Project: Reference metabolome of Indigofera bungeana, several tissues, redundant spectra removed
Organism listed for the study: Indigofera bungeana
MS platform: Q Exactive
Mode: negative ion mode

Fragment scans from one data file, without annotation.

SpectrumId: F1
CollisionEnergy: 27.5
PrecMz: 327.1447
peak_mz	I
59.0118	22.0
71.0118	29.2
85.0282	17.1
101.0232	28.1
121.0283	14.2
149.0234	100.0
164.0469	16.1
165.0911	81.5
312.1001	27.8
327.1490	61.0

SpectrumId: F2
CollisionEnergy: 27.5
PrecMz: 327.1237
peak_mz	I
59.0133	5.4
71.0133	4.3
101.0232	4.6
121.0284	17.3
147.0444	3.1
149.0234	100.0
164.0470	16.8
165.0549	4.9
165.0912	15.5
312.1002	33.6

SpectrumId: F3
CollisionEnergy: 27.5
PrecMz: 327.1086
peak_mz	I
59.0125	32.9
71.0126	23.1
89.0231	21.2
101.0232	13.5
109.0284	9.5
123.0440	15.3
147.0441	100.0
151.0389	9.7
165.0545	12.7
327.1086	42.1

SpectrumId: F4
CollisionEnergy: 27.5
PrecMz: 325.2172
peak_mz	I
149.0963	91.9
150.0995	3.8
163.1120	100.0
164.1153	5.5
183.0114	16.7
184.0177	1.3
197.0273	1.5
325.2181	82.8

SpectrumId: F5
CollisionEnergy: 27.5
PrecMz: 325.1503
peak_mz	I
59.0125	74.9
71.0125	9.6
101.0232	10.1
117.0331	9.3
119.0491	35.3
134.0363	100.0
149.0078	10.8
163.0390	18.1
193.0500	67.8
265.1292	13.1

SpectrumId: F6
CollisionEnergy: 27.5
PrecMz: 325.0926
peak_mz	I
59.0125	1.5
89.0230	1.5
89.0383	3.0
117.0334	11.3
134.0363	100.0
135.0395	3.4
149.0449	4.6
149.0599	5.8
193.0499	73.6
194.0530	3.3

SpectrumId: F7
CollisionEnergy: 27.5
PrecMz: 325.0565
peak_mz	I
59.0125	12.3
87.0075	8.2
112.9870	9.2
117.0334	8.1
134.0363	100.0
149.0083	5.0
149.0598	7.5
178.0264	4.8
193.0500	78.2
194.0531	4.1

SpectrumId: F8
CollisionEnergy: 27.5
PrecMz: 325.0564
peak_mz	I
59.0125	9.4
87.0074	8.5
112.9870	10.1
117.0335	10.4
134.0363	100.0
149.0080	4.6
149.0602	7.0
178.0262	3.5
193.0499	79.5
194.0530	3.4

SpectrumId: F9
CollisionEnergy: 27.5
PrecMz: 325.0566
peak_mz	I
59.0126	10.1
87.0075	10.1
112.9869	11.9
117.0334	8.6
119.0492	3.3
134.0364	91.4
149.0601	9.1
178.0263	5.2
193.0500	100.0
194.0534	4.9

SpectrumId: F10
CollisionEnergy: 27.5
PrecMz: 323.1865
peak_mz	I
59.0126	11.4
71.0490	28.7
95.0491	49.1
109.0648	31.6
135.0807	11.9
171.1019	100.0
189.1276	13.5
233.1179	14.0
249.1492	28.1
305.1761	22.0

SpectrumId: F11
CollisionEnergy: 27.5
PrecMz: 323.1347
peak_mz	I
59.0125	100.0
71.0125	21.2
85.0283	5.5
89.0232	22.1
101.0233	11.9
113.0233	8.6
119.0338	7.5
143.0707	4.3
179.0548	1.8
323.1348	20.4

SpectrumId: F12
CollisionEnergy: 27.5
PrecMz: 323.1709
peak_mz	I
59.0125	100.0
60.0161	1.1
71.0126	1.9
73.0280	1.6
85.0283	3.7
89.0228	1.2
101.0232	2.0
161.0444	1.7
172.2183	1.3
263.1496	4.7

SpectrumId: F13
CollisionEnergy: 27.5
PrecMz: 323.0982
peak_mz	I
57.0333	14.3
59.0125	16.3
71.0126	100.0
78.9579	9.0
85.0283	90.0
87.0074	75.5
113.0233	88.3
119.0008	10.0
305.0557	9.6
323.0999	33.3

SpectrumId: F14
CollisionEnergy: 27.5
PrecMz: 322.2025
peak_mz	I
58.0285	2.2
59.0126	1.9
109.0647	1.1
128.1071	6.8
130.0863	100.0
131.0900	2.9
322.2024	24.1

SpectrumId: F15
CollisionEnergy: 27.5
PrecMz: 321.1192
peak_mz	I
57.0333	19.4
59.0126	20.4
71.0125	17.6
83.0126	11.3
85.0283	100.0
89.0231	9.6
111.0077	28.3
115.0754	14.8
129.0184	35.1
205.0349	21.8

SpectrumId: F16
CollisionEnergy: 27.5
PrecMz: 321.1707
peak_mz	I
95.0491	68.5
109.0648	17.9
125.0962	61.7
135.0441	14.0
151.0756	100.0
171.1018	24.6
185.1175	22.0
265.1444	37.0
303.1595	16.1
321.1714	44.0

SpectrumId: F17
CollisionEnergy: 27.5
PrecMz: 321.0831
peak_mz	I
59.0126	15.9
71.0125	34.7
73.0281	16.4
85.0282	43.2
87.0075	100.0
97.0283	22.7
113.0235	13.0
141.0186	17.4
175.0239	29.3
217.0353	13.5

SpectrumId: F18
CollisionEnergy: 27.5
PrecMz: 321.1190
peak_mz	I
57.0333	20.7
59.0125	13.9
71.0126	15.2
83.0127	12.6
85.0283	100.0
101.0233	11.2
111.0077	29.8
115.0754	17.0
129.0184	35.5
205.0346	18.8

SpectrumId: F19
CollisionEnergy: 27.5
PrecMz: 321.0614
peak_mz	I
109.0284	16.2
111.0075	10.8
125.0234	82.9
137.0234	12.2
139.0029	10.2
141.0184	7.6
149.0235	9.8
153.0185	16.6
169.0134	100.0
321.0610	12.6

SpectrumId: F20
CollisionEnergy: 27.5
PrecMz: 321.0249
peak_mz	I
69.0333	3.0
81.0332	1.2
97.0284	2.6
125.0234	89.1
126.0268	2.7
169.0134	100.0
170.0168	3.1

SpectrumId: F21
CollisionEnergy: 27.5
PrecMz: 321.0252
peak_mz	I
59.0125	1.9
69.0332	2.1
97.0285	1.4
125.0234	63.3
126.0267	2.1
169.0134	100.0
170.0169	3.6
195.0184	1.1

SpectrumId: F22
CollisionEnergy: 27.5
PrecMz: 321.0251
peak_mz	I
69.0333	1.9
81.0332	1.0
97.0281	1.2
125.0234	53.2
126.0268	1.3
169.0134	100.0
170.0172	2.9

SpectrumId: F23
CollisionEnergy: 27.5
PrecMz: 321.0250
peak_mz	I
69.0331	2.0
97.0281	1.8
125.0233	68.9
126.0266	1.4
169.0133	100.0
170.0167	3.2
177.0186	1.2

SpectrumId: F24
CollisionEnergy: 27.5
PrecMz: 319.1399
peak_mz	I
59.0125	100.0
71.0126	79.7
85.0283	33.4
89.0232	45.4
101.0232	56.9
113.0232	30.7
119.0340	21.6
145.0287	21.8
157.0861	20.5
319.1402	74.3

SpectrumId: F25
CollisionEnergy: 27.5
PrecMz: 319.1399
peak_mz	I
59.0125	100.0
71.0126	79.7
85.0283	33.4
89.0232	45.4
101.0232	56.9
113.0232	30.7
119.0340	21.6
145.0287	21.8
157.0861	20.5
319.1402	74.3

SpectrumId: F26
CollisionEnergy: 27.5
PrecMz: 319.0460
peak_mz	I
57.0332	21.7
125.0234	59.7
137.0234	13.2
147.0079	9.0
151.0029	12.7
165.0186	13.4
175.0030	26.8
178.9980	10.7
191.0344	16.3
193.0136	100.0

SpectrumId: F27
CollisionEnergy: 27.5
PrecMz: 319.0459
peak_mz	I
57.0333	15.2
59.0125	12.6
125.0234	62.1
137.0234	13.7
151.0028	12.7
165.0185	12.7
175.0031	27.5
178.9979	13.5
191.0344	17.8
193.0136	100.0

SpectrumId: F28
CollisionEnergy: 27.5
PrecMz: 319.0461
peak_mz	I
59.0125	46.7
125.0233	100.0
137.0233	46.5
141.0185	97.0
153.0184	70.6
177.0183	92.2
191.0343	71.3
193.0130	59.0
217.0135	70.4
319.0453	64.8

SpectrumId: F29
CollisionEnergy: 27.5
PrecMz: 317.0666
peak_mz	I
57.0333	16.3
81.0333	1.5
83.0126	2.7
125.0234	100.0
126.0269	2.4
176.0107	2.8
177.0186	1.2
191.0340	2.9
192.0417	2.3
317.0667	5.3

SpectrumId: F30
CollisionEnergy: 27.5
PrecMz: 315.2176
peak_mz	I
59.0123	3.0
85.0647	6.6
125.0965	6.6
127.1121	2.2
171.1018	10.2
183.1380	7.6
209.1180	2.2
211.1334	39.8
229.1442	22.9
315.2178	100.0

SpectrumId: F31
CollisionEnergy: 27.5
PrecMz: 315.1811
peak_mz	I
59.0125	37.9
71.0125	100.0
73.0282	31.0
83.0125	12.8
85.0282	41.4
89.0232	13.8
99.0074	15.3
101.0232	53.6
113.0232	37.8
161.0445	19.1

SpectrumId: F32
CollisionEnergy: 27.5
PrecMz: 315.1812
peak_mz	I
59.0125	44.7
71.0126	100.0
73.0282	29.1
83.0127	12.0
85.0283	42.6
89.0233	22.2
99.0076	13.9
101.0233	55.6
113.0234	36.0
161.0446	21.3

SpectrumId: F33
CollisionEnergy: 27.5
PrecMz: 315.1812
peak_mz	I
59.0125	44.7
71.0126	100.0
73.0282	29.1
83.0127	12.0
85.0283	42.6
89.0233	22.2
99.0076	13.9
101.0233	55.6
113.0234	36.0
161.0446	21.3

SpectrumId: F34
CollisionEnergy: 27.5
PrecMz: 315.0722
peak_mz	I
71.0124	2.3
108.0206	100.0
109.0286	46.6
121.9562	2.0
124.9817	2.1
152.0107	69.5
153.0186	50.4
154.0218	3.1
204.9494	1.9
315.0722	93.1

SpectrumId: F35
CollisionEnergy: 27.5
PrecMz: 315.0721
peak_mz	I
71.0125	3.5
85.0285	2.8
95.0126	2.0
108.0205	100.0
109.0287	28.3
151.0391	1.8
152.0106	78.6
153.0185	32.9
154.0220	1.6
315.0722	75.1

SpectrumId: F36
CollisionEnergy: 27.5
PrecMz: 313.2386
peak_mz	I
59.0125	100.0
60.0158	1.0
225.2229	1.7
245.1912	1.7
253.2170	5.1
271.2279	43.3
272.2320	3.0
283.0263	1.1
298.0479	1.2
313.2384	13.3

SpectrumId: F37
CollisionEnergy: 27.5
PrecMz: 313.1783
peak_mz	I
93.0334	1.9
121.1012	8.5
207.0998	8.2
217.1597	2.7
227.1797	2.8
243.1749	2.5
245.1908	26.2
246.1941	2.2
311.1633	2.8
313.1785	100.0

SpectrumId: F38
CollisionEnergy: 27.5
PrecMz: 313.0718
peak_mz	I
121.0285	100.0
122.0319	2.8
180.0574	1.0
181.0652	4.7
225.0553	6.5
313.0718	12.3

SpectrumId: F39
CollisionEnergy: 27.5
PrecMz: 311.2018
peak_mz	I
133.0650	2.8
149.0963	100.0
150.0997	4.1
183.0114	9.1
311.2019	51.7

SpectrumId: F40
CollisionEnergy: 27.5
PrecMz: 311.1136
peak_mz	I
59.0125	100.0
60.0158	1.1
71.0125	5.5
73.0284	2.1
85.0282	3.5
101.0231	3.8
113.0236	2.1
161.0448	3.0
269.1035	3.2

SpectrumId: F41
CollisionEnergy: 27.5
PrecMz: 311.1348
peak_mz	I
59.0125	100.0
71.0126	10.9
85.0282	4.0
89.0232	4.0
101.0232	8.8
135.0441	4.3
149.0087	8.3
161.0452	9.8
179.0339	4.2
251.1129	14.4

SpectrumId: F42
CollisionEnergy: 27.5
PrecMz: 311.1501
peak_mz	I
59.0125	100.0
60.0156	1.1
99.0445	1.5
135.0444	1.6
149.0083	2.3
207.1386	52.6
208.1420	3.6
251.1285	4.4
269.1385	2.0
311.1504	1.1

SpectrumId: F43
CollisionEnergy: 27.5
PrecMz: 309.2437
peak_mz	I
59.0125	5.4
79.9560	12.3
96.9589	100.0
151.0750	6.0
171.1019	44.2
197.1181	4.7
209.1541	6.6
291.1977	6.5
291.2325	45.1
309.2432	79.2

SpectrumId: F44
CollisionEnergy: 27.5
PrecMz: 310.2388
peak_mz	I
71.0489	9.2
112.1122	8.5
153.1276	9.9
181.1590	100.0
183.0114	34.2
183.1747	11.2
248.2378	8.8
264.2340	7.2
266.2487	62.7
310.2391	29.1

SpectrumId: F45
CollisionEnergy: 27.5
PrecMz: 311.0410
peak_mz	I
59.0125	11.3
72.9918	9.3
87.0075	21.9
103.0025	4.4
134.0367	3.8
135.0442	44.5
136.0478	1.7
149.0083	100.0
150.0116	1.9
179.0343	41.6

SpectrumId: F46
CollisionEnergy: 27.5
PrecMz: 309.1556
peak_mz	I
59.0125	100.0
61.0105	1.3
68.0549	1.2
71.0126	2.9
153.0912	1.4
249.1338	2.5

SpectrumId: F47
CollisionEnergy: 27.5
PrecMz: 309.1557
peak_mz	I
59.0125	100.0
69.0330	2.5
71.0125	5.9
73.0280	2.6
75.0075	2.7
85.0282	4.5
101.0233	3.1
113.0236	2.3
141.0179	2.2
177.0184	3.3

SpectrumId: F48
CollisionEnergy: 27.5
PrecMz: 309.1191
peak_mz	I
59.0125	97.0
71.0125	37.8
89.0232	37.3
101.0233	25.6
119.0340	21.1
127.0505	20.1
128.0342	100.0
180.0658	53.1
291.0995	16.4
309.1190	60.2

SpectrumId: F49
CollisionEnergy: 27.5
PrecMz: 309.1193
peak_mz	I
59.0125	100.0
71.0125	28.5
85.0283	7.2
89.0232	29.1
101.0232	18.7
111.0441	9.2
113.0235	12.0
119.0341	13.9
129.0547	22.9
309.1193	51.1

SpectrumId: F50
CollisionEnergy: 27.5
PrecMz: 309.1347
peak_mz	I
59.0125	100.0
60.0161	1.4
71.0126	1.5
133.0286	1.3
137.0233	1.5
149.0088	1.8
161.1324	7.6
205.1227	40.9
206.1266	3.0
249.1133	2.5

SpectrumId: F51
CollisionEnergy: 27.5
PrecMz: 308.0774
peak_mz	I
71.0125	23.5
114.0185	48.9
115.0025	39.1
132.0289	20.1
134.0362	100.0
149.0598	68.3
192.0660	35.4
193.0498	42.4
246.0765	13.8
308.0775	74.8

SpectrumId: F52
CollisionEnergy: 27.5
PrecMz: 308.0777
peak_mz	I
59.0126	4.0
71.0125	5.9
88.0391	25.6
114.0186	4.3
115.0026	11.0
132.0293	100.0
134.0363	10.5
149.0599	4.1
193.0504	3.7
308.0781	5.7

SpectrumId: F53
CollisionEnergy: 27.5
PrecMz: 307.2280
peak_mz	I
57.0331	1.9
59.0125	1.8
97.0643	1.6
125.0962	3.9
127.1119	2.7
135.0445	1.6
185.1176	8.6
275.2005	1.5
291.0915	1.6
307.2278	100.0

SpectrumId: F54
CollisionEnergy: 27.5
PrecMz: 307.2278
peak_mz	I
113.0966	0.5
307.2279	100.0

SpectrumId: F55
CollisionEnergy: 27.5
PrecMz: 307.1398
peak_mz	I
59.0125	100.0
71.0125	65.3
72.9916	4.1
85.0282	10.9
89.0232	77.0
101.0232	27.2
113.0232	19.7
119.0339	28.4
127.0754	40.4
179.0552	4.1

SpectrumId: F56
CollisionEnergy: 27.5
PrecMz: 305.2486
peak_mz	I
67.5518	2.2
75.3272	2.4
90.2406	2.3
147.3761	2.5
179.9915	2.1
294.5553	2.2
305.2486	100.0

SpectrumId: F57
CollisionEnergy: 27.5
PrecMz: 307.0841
peak_mz	I
61.0089	34.4
89.0232	5.6
101.0233	4.8
113.0404	5.0
115.0197	30.7
144.0058	4.0
149.0446	7.4
157.0304	76.5
175.0411	65.8
307.0849	100.0

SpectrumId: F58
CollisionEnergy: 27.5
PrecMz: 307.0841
peak_mz	I
61.0089	26.0
71.0126	4.6
85.0283	4.1
89.0234	4.6
113.0406	4.0
115.0197	25.3
149.0449	5.6
157.0306	64.1
175.0412	50.9
307.0846	100.0

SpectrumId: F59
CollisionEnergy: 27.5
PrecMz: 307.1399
peak_mz	I
59.0125	77.3
71.0125	54.7
85.0281	19.3
88.0391	28.8
89.0231	36.3
101.0232	28.0
119.0340	16.2
132.0292	85.0
145.0860	22.9
307.1396	100.0

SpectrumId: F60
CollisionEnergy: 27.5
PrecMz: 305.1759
peak_mz	I
59.0125	10.0
71.0489	38.7
95.0490	19.0
109.0648	13.4
165.0914	12.0
189.1277	12.5
243.1754	11.7
249.1496	15.5
287.1653	73.1
305.1760	100.0

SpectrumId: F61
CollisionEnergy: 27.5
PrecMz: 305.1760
peak_mz	I
71.0490	47.3
95.0490	20.6
109.0647	18.7
165.0912	15.1
189.1280	16.6
205.1593	11.5
233.1177	11.6
249.1497	14.7
287.1653	89.5
305.1760	100.0

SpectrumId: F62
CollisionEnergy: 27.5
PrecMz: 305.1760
peak_mz	I
57.0331	10.0
59.0125	10.4
97.0645	9.6
125.0959	22.2
135.0805	80.0
185.1175	23.1
243.1761	24.2
249.1502	9.4
287.1658	35.2
305.1757	100.0

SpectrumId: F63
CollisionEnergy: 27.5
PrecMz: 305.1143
peak_mz	I
59.0126	4.7
82.0286	4.5
96.0443	4.3
122.0363	5.4
138.0550	100.0
139.0585	2.8
202.0871	3.2
233.0928	5.2
261.1243	7.1
305.1143	9.3

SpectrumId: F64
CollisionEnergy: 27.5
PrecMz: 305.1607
peak_mz	I
59.0125	100.0
71.0123	5.6
73.0283	2.3
83.0124	2.4
85.0283	3.8
101.0233	5.6
125.0233	7.0
137.0234	2.7
161.0448	2.7
263.1503	6.2

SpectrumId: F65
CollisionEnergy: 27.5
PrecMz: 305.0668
peak_mz	I
109.0284	15.1
125.0234	100.0
137.0235	29.2
139.0392	23.1
165.0184	19.9
167.0343	23.4
179.0341	18.3
219.0657	14.3
221.0451	8.3
305.0666	42.0

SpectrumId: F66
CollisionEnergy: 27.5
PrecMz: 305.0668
peak_mz	I
57.0332	10.4
109.0283	18.6
125.0233	100.0
137.0234	30.5
139.0391	22.7
165.0185	21.6
167.0341	20.1
179.0341	20.9
219.0659	15.1
305.0666	58.4

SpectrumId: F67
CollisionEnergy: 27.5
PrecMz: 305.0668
peak_mz	I
57.0332	8.2
109.0284	19.4
125.0234	100.0
137.0235	27.3
139.0393	23.2
165.0186	21.1
167.0343	22.5
179.0342	18.1
219.0661	16.4
305.0667	55.7

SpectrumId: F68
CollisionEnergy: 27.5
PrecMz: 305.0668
peak_mz	I
109.0283	13.3
125.0234	100.0
137.0234	28.6
139.0391	21.5
165.0184	22.0
167.0341	25.8
179.0342	22.2
219.0656	18.2
221.0453	8.4
305.0667	56.1

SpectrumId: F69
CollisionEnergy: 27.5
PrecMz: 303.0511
peak_mz	I
63.0226	2.6
65.0020	10.8
83.0125	5.0
107.0127	15.0
125.0235	6.5
151.0028	72.5
151.0391	100.0
152.0062	2.3
152.0426	4.1
303.0509	11.2

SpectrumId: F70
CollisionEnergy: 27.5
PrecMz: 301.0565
peak_mz	I
69.0332	3.4
97.0283	3.1
123.0076	4.8
124.0156	19.0
125.0234	61.5
149.9949	32.6
168.0056	80.6
169.0130	9.5
283.0455	8.0
301.0564	100.0

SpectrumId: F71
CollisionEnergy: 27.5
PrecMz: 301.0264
peak_mz	I
59.0125	100.0
117.0034	17.2
134.9126	5.1
159.0142	77.3
181.9970	4.8
189.1569	5.1
201.0241	15.3
301.0273	22.8

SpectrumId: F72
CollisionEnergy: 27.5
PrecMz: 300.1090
peak_mz	I
59.0126	1.7
71.0126	1.1
93.0334	1.5
123.0315	12.1
137.0236	1.4
137.0473	1.2
138.0551	100.0
139.0587	3.2
180.0657	1.9
300.1089	3.8

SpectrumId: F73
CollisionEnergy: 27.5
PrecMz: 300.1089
peak_mz	I
59.0125	1.9
68.0128	3.0
88.0391	6.1
123.0315	6.2
132.0293	10.4
138.0551	100.0
139.0587	2.9
167.0582	2.0
180.0658	5.3
300.1087	11.1

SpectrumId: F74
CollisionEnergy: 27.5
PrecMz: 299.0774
peak_mz	I
59.0126	2.2
71.0126	2.6
85.0282	1.2
93.0334	70.8
94.0370	1.7
101.0231	1.4
137.0235	100.0
138.0269	3.2
138.0551	11.7
151.0755	1.4

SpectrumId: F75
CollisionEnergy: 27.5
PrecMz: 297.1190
peak_mz	I
59.0125	100.0
71.0125	85.0
85.0282	24.8
89.0232	92.7
101.0232	53.8
113.0233	31.4
119.0339	39.2
135.0653	37.1
179.0552	20.5
297.1187	48.2

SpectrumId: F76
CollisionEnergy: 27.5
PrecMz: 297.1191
peak_mz	I
59.0125	100.0
71.0125	65.9
85.0282	17.4
89.0232	75.5
101.0232	43.3
113.0233	27.9
119.0339	32.9
135.0653	31.9
179.0553	16.1
297.1190	36.4

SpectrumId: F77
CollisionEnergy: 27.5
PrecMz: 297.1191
peak_mz	I
59.0125	100.0
71.0126	82.3
85.0283	21.5
89.0232	99.2
101.0233	56.8
113.0234	34.1
119.0340	40.9
135.0654	38.8
179.0554	23.2
297.1191	49.0

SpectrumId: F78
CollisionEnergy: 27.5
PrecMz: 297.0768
peak_mz	I
59.0124	1.9
107.0128	2.7
147.0443	6.8
149.0237	4.7
151.0027	9.6
190.0263	2.3
191.0343	100.0
192.0378	4.2
282.0534	3.3
297.0770	8.0

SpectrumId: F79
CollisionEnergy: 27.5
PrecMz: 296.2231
peak_mz	I
71.0490	7.7
98.0964	9.5
153.1276	10.1
181.1591	100.0
183.0112	9.9
183.1747	8.6
250.2175	8.7
252.2330	57.9
282.0529	9.7
296.2237	30.4

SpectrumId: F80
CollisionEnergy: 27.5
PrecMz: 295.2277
peak_mz	I
57.0332	0.9
59.0123	1.3
69.9217	2.5
99.0804	0.9
125.0963	0.9
171.1018	41.0
172.1051	1.9
277.2172	51.4
278.2211	3.5
295.2278	100.0

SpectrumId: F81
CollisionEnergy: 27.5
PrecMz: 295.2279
peak_mz	I
57.0332	1.2
59.0125	4.0
171.1018	15.6
183.1022	5.3
195.1384	10.1
277.1812	10.2
277.2169	30.8
278.2203	2.6
279.0912	1.2
295.2274	100.0

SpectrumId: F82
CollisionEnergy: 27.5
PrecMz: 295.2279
peak_mz	I
59.0124	3.4
96.9592	0.9
98.9546	4.4
98.9635	1.1
127.1117	1.3
141.1276	9.2
155.1432	3.5
249.2223	8.4
277.2159	2.8
295.2277	100.0

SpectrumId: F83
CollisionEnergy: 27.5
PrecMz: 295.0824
peak_mz	I
59.0124	2.6
71.0125	1.4
73.0283	1.4
89.0234	4.9
119.0492	67.2
120.0531	1.8
131.0341	1.2
149.0447	20.8
163.0393	100.0
164.0429	4.0

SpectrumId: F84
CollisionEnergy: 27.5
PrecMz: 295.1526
peak_mz	I
59.0125	19.9
183.1383	18.2
195.1384	17.3
213.1491	100.0
214.1526	5.1
223.1312	1.1
235.1316	3.0
267.1211	2.1
279.1204	2.2
283.1409	1.1

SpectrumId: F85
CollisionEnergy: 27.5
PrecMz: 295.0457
peak_mz	I
59.0125	17.6
70.0560	12.0
71.0124	11.1
85.0284	4.7
87.0077	9.2
89.0234	6.4
112.9870	7.2
119.0493	53.2
149.0083	6.2
163.0394	100.0

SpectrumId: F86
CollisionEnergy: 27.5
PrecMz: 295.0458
peak_mz	I
59.0125	14.0
71.0125	4.3
87.0076	9.2
89.0233	3.7
101.0232	3.6
103.0024	3.6
112.9871	5.2
119.0492	62.4
149.0083	17.3
163.0392	100.0

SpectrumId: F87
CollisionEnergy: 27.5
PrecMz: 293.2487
peak_mz	I
61.9175	1.2
93.9656	1.4
96.9591	14.0
220.1463	2.4
221.1542	5.2
236.1040	2.0
257.7376	1.3
293.2486	100.0

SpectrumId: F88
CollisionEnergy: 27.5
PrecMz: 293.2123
peak_mz	I
57.0331	1.5
70.8971	1.5
123.0807	0.8
125.0962	4.3
141.1275	0.9
149.0964	2.0
185.1177	9.5
197.1173	1.7
275.2030	1.0
293.2124	100.0

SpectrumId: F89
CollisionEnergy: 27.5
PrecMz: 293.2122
peak_mz	I
57.0332	6.0
59.0126	2.6
113.0961	19.3
139.1118	2.4
167.1069	2.1
195.1385	3.3
221.1540	3.8
236.1050	2.4
249.2223	2.5
293.2123	100.0

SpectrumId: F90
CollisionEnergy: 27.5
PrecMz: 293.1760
peak_mz	I
71.0126	7.7
177.0913	5.4
192.1146	6.8
205.1229	7.7
220.1464	51.0
221.1541	100.0
222.1575	6.0
236.1050	65.7
237.1088	3.7
293.1756	6.0

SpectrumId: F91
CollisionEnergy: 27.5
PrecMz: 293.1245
peak_mz	I
59.0125	100.0
71.0126	62.0
85.0283	12.1
89.0232	66.5
101.0233	38.4
113.0235	21.1
113.0596	8.2
119.0339	28.6
131.0705	15.3
293.1243	94.7

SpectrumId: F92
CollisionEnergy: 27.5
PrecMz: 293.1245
peak_mz	I
59.0125	100.0
71.0126	70.8
85.0283	13.4
89.0232	84.2
101.0232	33.3
113.0234	23.1
113.0598	48.3
119.0339	32.8
128.0344	15.0
293.1248	10.6

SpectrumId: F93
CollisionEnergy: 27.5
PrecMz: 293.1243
peak_mz	I
58.0047	5.3
59.0125	100.0
71.0125	53.0
72.9918	5.5
85.0282	11.2
89.0232	58.6
101.0233	20.3
113.0235	16.2
113.0597	35.7
119.0340	18.8

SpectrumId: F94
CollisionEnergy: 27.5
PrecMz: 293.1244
peak_mz	I
59.0125	100.0
71.0125	69.1
85.0283	14.3
89.0232	86.7
101.0232	30.7
113.0234	21.6
113.0597	42.5
119.0339	34.3
161.0236	12.8
293.1237	10.3

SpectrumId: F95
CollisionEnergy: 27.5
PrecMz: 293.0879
peak_mz	I
59.0125	76.3
71.0125	79.2
73.0283	35.4
85.0283	23.0
89.0232	61.6
101.0232	41.7
113.0234	29.5
119.0338	21.8
131.0340	63.3
293.0881	100.0

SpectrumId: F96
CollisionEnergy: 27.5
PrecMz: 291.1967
peak_mz	I
59.0123	5.7
73.0282	5.7
97.0647	85.1
121.0284	3.8
171.1020	33.1
193.1228	25.8
211.1335	59.7
212.1365	4.5
263.2016	6.4
291.1967	100.0

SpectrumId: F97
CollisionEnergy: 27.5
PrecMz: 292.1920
peak_mz	I
58.0285	1.0
59.0124	1.7
68.0241	1.2
70.0411	1.6
156.1385	100.0
157.1420	4.7
200.1284	6.3
220.1467	3.9
221.1541	7.8
236.1052	5.9

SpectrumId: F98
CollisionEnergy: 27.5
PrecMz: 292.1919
peak_mz	I
59.0125	3.5
125.0958	1.3
152.9165	1.3
156.1385	100.0
157.1420	5.2
185.1175	3.3
200.1280	6.0
220.1464	3.9
221.1540	8.4
236.1050	7.0

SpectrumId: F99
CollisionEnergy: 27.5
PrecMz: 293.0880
peak_mz	I
59.0125	90.7
71.0125	89.7
73.0281	38.8
85.0281	16.5
89.0232	100.0
97.0284	18.0
99.0075	44.5
101.0233	36.5
125.0235	50.0
233.0658	14.6

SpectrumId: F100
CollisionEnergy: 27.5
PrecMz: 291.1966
peak_mz	I
57.0331	1.9
97.0647	2.3
121.1013	15.1
125.0963	7.9
185.1176	16.3
197.1185	3.5
209.1179	1.8
211.1341	1.8
247.2071	1.8
291.1966	100.0

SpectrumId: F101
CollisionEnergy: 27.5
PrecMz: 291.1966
peak_mz	I
73.0282	60.9
74.0315	0.9
209.0453	0.8
291.1966	100.0

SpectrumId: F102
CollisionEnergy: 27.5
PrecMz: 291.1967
peak_mz	I
57.0331	1.5
59.0125	2.7
111.0804	13.6
167.1068	2.5
177.1275	2.7
179.1069	2.6
195.1385	7.4
247.2067	3.2
273.1857	2.5
291.1967	100.0

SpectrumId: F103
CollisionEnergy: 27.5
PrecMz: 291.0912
peak_mz	I
93.0001	1.1
121.0283	1.0
149.0087	2.3
161.0634	1.1
192.9805	1.1
209.0120	4.1
217.0713	2.0
225.0074	1.0
289.0755	3.3
291.0910	100.0

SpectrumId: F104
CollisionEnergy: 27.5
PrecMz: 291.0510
peak_mz	I
57.0333	9.0
83.0126	4.4
109.0283	4.6
125.0234	100.0
151.0027	7.9
165.0184	6.4
167.0342	7.4
195.0293	9.4
273.0405	5.1
291.0507	14.4

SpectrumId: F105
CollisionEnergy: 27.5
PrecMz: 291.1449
peak_mz	I
59.0125	100.0
71.0125	4.0
73.0282	1.5
83.0127	1.4
85.0283	3.7
99.0079	1.4
101.0233	6.5
113.0236	2.3
161.0448	2.4
249.1340	6.2

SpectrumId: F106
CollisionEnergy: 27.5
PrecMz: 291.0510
peak_mz	I
57.0333	9.0
83.0126	4.4
109.0283	4.6
125.0234	100.0
151.0027	7.9
165.0184	6.4
167.0342	7.4
195.0293	9.4
273.0405	5.1
291.0507	14.4

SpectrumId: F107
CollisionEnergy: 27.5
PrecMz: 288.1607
peak_mz	I
81.0333	1.5
93.0334	2.2
108.0444	5.3
109.0283	5.9
134.0238	42.3
135.0320	8.7
136.0394	45.7
137.0236	2.1
176.0347	4.9
288.1606	100.0

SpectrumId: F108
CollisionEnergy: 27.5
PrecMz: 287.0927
peak_mz	I
65.0383	9.7
108.0206	3.2
109.0284	100.0
110.0316	3.2
136.0157	5.3
137.0235	5.2
148.0157	9.0
162.0315	7.1
177.0549	9.9
287.0927	40.9

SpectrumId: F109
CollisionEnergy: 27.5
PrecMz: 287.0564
peak_mz	I
57.0332	18.0
83.0126	4.3
105.0335	4.7
125.0234	100.0
126.0268	3.5
161.0236	34.9
169.1226	5.1
177.0552	5.3
201.0553	4.0
287.0560	8.7

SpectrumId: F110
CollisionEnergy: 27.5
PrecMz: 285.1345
peak_mz	I
59.0125	100.0
70.9771	3.0
135.0445	4.4
149.0241	2.8
181.1226	81.6
182.1258	5.6
225.1135	7.0
243.1231	3.1
269.0355	3.2
270.0448	5.0

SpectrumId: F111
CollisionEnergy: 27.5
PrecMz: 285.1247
peak_mz	I
134.0364	8.2
160.0394	12.1
161.0238	8.0
161.0473	74.8
162.0551	12.8
164.0345	8.0
175.0267	8.2
192.0296	16.6
193.0374	87.2
285.1244	100.0

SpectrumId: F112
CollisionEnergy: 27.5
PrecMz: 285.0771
peak_mz	I
78.9578	19.6
91.0178	25.2
134.0365	72.8
135.0079	20.5
149.0601	26.8
153.0186	36.3
180.0060	22.5
255.0298	33.1
270.0531	39.0
285.0768	100.0

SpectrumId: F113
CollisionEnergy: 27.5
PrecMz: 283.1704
peak_mz	I
70.9123	1.3
107.0491	100.0
108.0525	3.1
163.1120	98.2
164.1154	5.6
283.1704	73.5

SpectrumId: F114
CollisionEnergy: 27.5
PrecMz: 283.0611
peak_mz	I
91.0177	59.2
92.0211	2.0
108.0205	1.5
121.0284	3.8
135.0077	37.1
149.0235	8.2
153.0184	24.3
161.0235	3.1
255.0294	3.7
283.0610	100.0

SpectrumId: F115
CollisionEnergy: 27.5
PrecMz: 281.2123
peak_mz	I
59.0125	9.1
71.0124	1.7
113.0961	2.1
123.0804	2.0
181.1227	31.3
237.1489	2.2
253.0504	4.7
263.2015	30.9
264.2062	2.1
281.2123	100.0

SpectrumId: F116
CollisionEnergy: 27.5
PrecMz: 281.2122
peak_mz	I
57.0331	1.8
59.0125	3.1
101.0234	1.0
171.1019	49.3
172.1050	2.1
237.1489	1.1
263.2016	58.5
264.2045	5.0
281.2123	100.0

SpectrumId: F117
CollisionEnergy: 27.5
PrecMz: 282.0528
peak_mz	I
155.0494	9.4
167.0495	10.6
183.0444	13.9
195.0445	35.2
211.0395	29.1
239.0347	80.8
240.0382	4.6
254.0583	31.7
267.0297	14.4
282.0533	100.0

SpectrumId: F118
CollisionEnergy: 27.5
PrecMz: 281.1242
peak_mz	I
59.0125	66.0
71.0125	100.0
73.0282	21.8
85.0283	29.3
89.0232	56.0
101.0232	65.1
113.0232	39.7
119.0339	22.1
161.0447	34.3
281.1238	37.3
